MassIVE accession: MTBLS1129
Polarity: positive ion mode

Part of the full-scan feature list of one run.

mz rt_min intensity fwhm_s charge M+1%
217.107 8.60 1.4e4 4 - -
450.289 8.61 6.5e3 18 - -
533.385 8.61 6.6e3 14 - -
163.098 8.61 5.3e3 55 - -
229.142 8.62 1.2e4 4 - -
248.059 8.63 5.6e3 5 - -
550.626 8.64 1.0e4 5 1 39
401.345 8.64 8.1e3 4 - -
234.040 8.64 2.5e4 147 - -
625.389 8.64 8.9e3 12 1 30
401.339 8.64 8.0e3 3 1 37
810.597 8.65 7.4e3 3 - -
301.074 8.65 6.0e3 31 - -
784.570 8.65 6.0e3 8 - -
261.130 8.66 1.3e4 11 - -
459.304 8.66 1.1e4 3 1 32
481.279 8.67 6.4e3 4 1 32
504.358 8.67 5.8e3 5 - -
236.070 8.68 6.0e3 5 - -
220.026 8.69 7.2e3 7 - -
229.139 8.70 1.1e4 4 - -
165.113 8.72 5.9e3 40 - -
359.241 8.75 6.4e3 16 - -
236.073 8.76 5.6e3 3 - -
217.104 8.77 1.5e4 4 - -
229.142 8.81 1.0e4 8 - -
109.076 8.81 8.0e3 146 - -
220.023 8.81 7.0e3 5 - -
217.107 8.82 1.4e4 8 - -
312.326 8.83 1.8e4 4 1 20
220.026 8.83 6.9e3 10 - -
165.113 8.83 5.7e3 62 - -
419.315 8.86 5.8e3 7 1 32
441.296 8.87 1.5e4 6 1 27
217.104 8.87 1.5e4 2 - -
163.099 8.91 5.5e3 24 - -
209.201 9.00 2.3e4 1 - -
284.292 9.00 2.1e4 3 - -
332.332 9.00 1.9e4 2 - -
312.325 9.00 1.2e4 1 - -
310.310 9.00 9.3e3 2 - -
140.998 9.00 8.4e3 2 - -
316.927 9.00 8.1e3 2 - -
167.992 9.00 7.2e3 2 - -
359.245 9.01 6.2e3 3 1 23
217.104 9.02 1.5e4 17 - -
229.142 9.03 1.0e4 2 - -
147.931 9.05 2.5e4 64 - -
220.026 9.08 6.5e3 4 - -
162.103 9.10 5.8e3 73 - -
149.931 9.12 2.5e4 61 - -
220.023 9.14 6.1e3 14 - -
488.353 9.16 6.2e3 3 - -
137.107 9.20 5.5e3 144 - -
217.107 9.26 1.5e4 5 - -
229.139 9.29 9.4e3 5 - -
220.026 9.33 5.9e3 2 1 15
576.407 9.35 6.3e3 31 1 38
229.142 9.37 9.8e3 15 - -
220.026 9.37 5.8e3 8 - -
138.103 9.38 1.1e4 114 - -
229.139 9.40 9.1e3 2 - -
405.265 9.44 1.3e4 5 - -
429.372 9.44 9.3e3 4 1 33
304.299 9.50 4.3e4 2 - -
209.200 9.50 2.3e4 3 - -
284.294 9.50 2.1e4 2 - -
140.998 9.50 1.1e4 2 - -
316.930 9.50 9.3e3 2 - -
280.094 9.50 8.5e3 4 - -
310.308 9.50 7.9e3 1 - -
167.992 9.50 7.0e3 1 - -
166.106 9.51 1.1e4 92 - -
124.202 9.52 9.8e3 106 - -
531.405 9.54 5.7e4 3 1 31
217.104 9.59 1.7e4 30 - -
229.142 9.59 9.4e3 3 - -
229.139 9.60 9.8e3 9 - -
229.142 9.65 9.3e3 4 - -
220.023 9.66 6.3e3 18 - -
220.026 9.68 5.9e3 3 - -
581.365 9.71 5.4e3 24 - -
429.371 9.72 5.3e3 6 1 31
532.387 9.74 6.5e3 2 - -
229.139 9.76 9.7e3 4 - -
217.107 9.80 1.5e4 4 - -
166.107 9.82 1.0e4 4 - -
229.142 9.85 9.5e3 3 - -
416.363 9.87 8.5e3 6 1 27
532.383 9.89 6.9e3 12 - -
220.023 9.90 6.3e3 7 - -
166.106 9.95 1.1e4 37 - -
229.142 9.97 9.7e3 2 - -
338.340 10.00 1.7e4 2 1 23
312.325 10.00 1.5e4 2 - -
310.307 10.00 1.1e4 3 - -
167.992 10.00 9.6e3 1 - -
140.997 10.00 9.4e3 2 - -
316.929 10.00 9.2e3 2 - -
220.023 10.01 6.2e3 3 - -
217.104 10.01 1.9e4 9 - -
229.139 10.01 1.1e4 11 - -
125.086 10.03 3.0e4 136 - -
236.070 10.03 6.0e3 10 - -
217.104 10.06 1.8e4 2 - -
123.092 10.07 1.7e4 145 - -
220.023 10.09 6.4e3 9 1 15
518.489 10.12 7.7e3 5 1 40
236.073 10.12 6.4e3 5 - -
558.483 10.13 1.4e4 5 1 35
488.358 10.16 5.7e3 8 1 28
445.366 10.19 5.3e3 6 1 33
217.104 10.25 1.8e4 14 - -
229.139 10.26 1.0e4 3 - -
236.073 10.29 6.2e3 3 - -
229.139 10.39 1.0e4 10 - -
220.026 10.47 5.8e3 4 - -
220.023 10.47 6.7e3 17 - -
437.188 10.49 5.9e3 4 - -
369.350 10.50 5.3e4 1 1 34
279.092 10.50 4.5e4 2 - -
284.292 10.50 2.1e4 2 - -
140.998 10.50 1.2e4 2 - -
310.310 10.50 9.7e3 2 - -
338.340 10.50 9.0e3 6 1 34
167.993 10.50 7.8e3 1 - -
111.091 10.51 2.3e4 4 1 9
138.102 10.51 1.4e4 7 - -
150.102 10.51 9.9e3 8 - -
236.070 10.51 8.7e3 5 - -
97.076 10.52 1.3e4 4 - -
102.128 10.56 4.8e4 6 1 6
234.040 10.56 8.1e3 3 - -
229.142 10.57 1.5e4 4 - -
185.115 10.57 1.2e4 4 - -
488.356 10.57 6.0e3 4 1 28
145.984 10.58 6.2e4 2 - -
106.059 10.58 2.7e4 1 - -
149.931 10.58 1.4e4 2 - -
121.966 10.58 1.3e4 2 - -
301.074 10.58 9.6e3 3 1 19
326.876 10.58 9.5e3 3 1 15
425.215 10.58 7.2e3 3 1 22
254.141 10.58 5.9e3 3 - -
337.104 10.58 5.7e3 3 - -
625.390 10.58 5.3e4 2 1 31
118.123 10.58 4.0e4 6 - -
669.415 10.58 3.0e4 2 - -
361.234 10.58 3.0e4 3 - -
217.104 10.58 2.2e4 4 - -
166.107 10.58 2.2e4 6 - -
359.241 10.58 2.1e4 3 - -
236.070 10.58 1.8e4 3 - -
229.139 10.58 1.8e4 2 - -
447.902 10.58 1.2e4 2 - -
713.438 10.58 1.1e4 3 - -
463.219 10.58 8.7e3 2 - -
441.296 10.58 8.5e3 2 - -
204.124 10.58 7.3e3 2 - -
191.128 10.58 7.3e3 2 - -
243.941 10.58 6.1e3 3 - -
100.112 10.58 5.7e3 6 - -
254.138 10.58 5.5e3 2 - -
165.113 10.59 5.1e4 2 - -
125.086 10.59 3.8e4 7 - -
148.087 10.59 1.9e4 3 - -
576.409 10.59 1.2e4 3 - -
532.383 10.59 1.2e4 3 1 26
620.433 10.59 1.1e4 3 - -
189.113 10.59 1.0e4 7 - -
162.103 10.59 8.9e3 8 - -
207.124 10.59 6.9e3 3 - -
177.112 10.59 6.2e3 7 - -
190.107 10.59 6.1e3 11 - -
610.184 10.59 5.5e3 2 1 49
879.737 10.59 5.4e3 4 1 63
110.071 10.59 1.6e4 4 - -
163.097 10.59 1.5e4 7 - -
231.138 10.59 1.3e4 2 - -
184.985 10.59 1.1e4 7 - -
213.111 10.59 6.2e3 4 - -
835.661 10.60 6.4e4 1 - -
723.492 10.60 3.3e4 1 - -
393.209 10.60 3.1e4 1 - -
728.569 10.60 3.0e4 1 - -
912.518 10.60 3.0e4 1 - -
309.088 10.60 1.9e4 2 - -
818.589 10.60 1.7e4 2 - -
344.302 10.60 1.4e4 2 - -
848.538 10.60 1.2e4 2 - -
802.520 10.60 8.7e3 2 - -
884.593 10.60 7.8e3 1 - -
232.927 10.60 5.6e4 2 - -
844.533 10.60 5.3e4 2 1 40
198.940 10.60 5.1e4 2 - -
806.564 10.60 4.8e4 3 1 39
794.596 10.60 4.0e4 2 - -
273.917 10.60 3.9e4 2 - -
494.808 10.60 3.2e4 2 - -
793.066 10.60 2.9e4 1 2 89
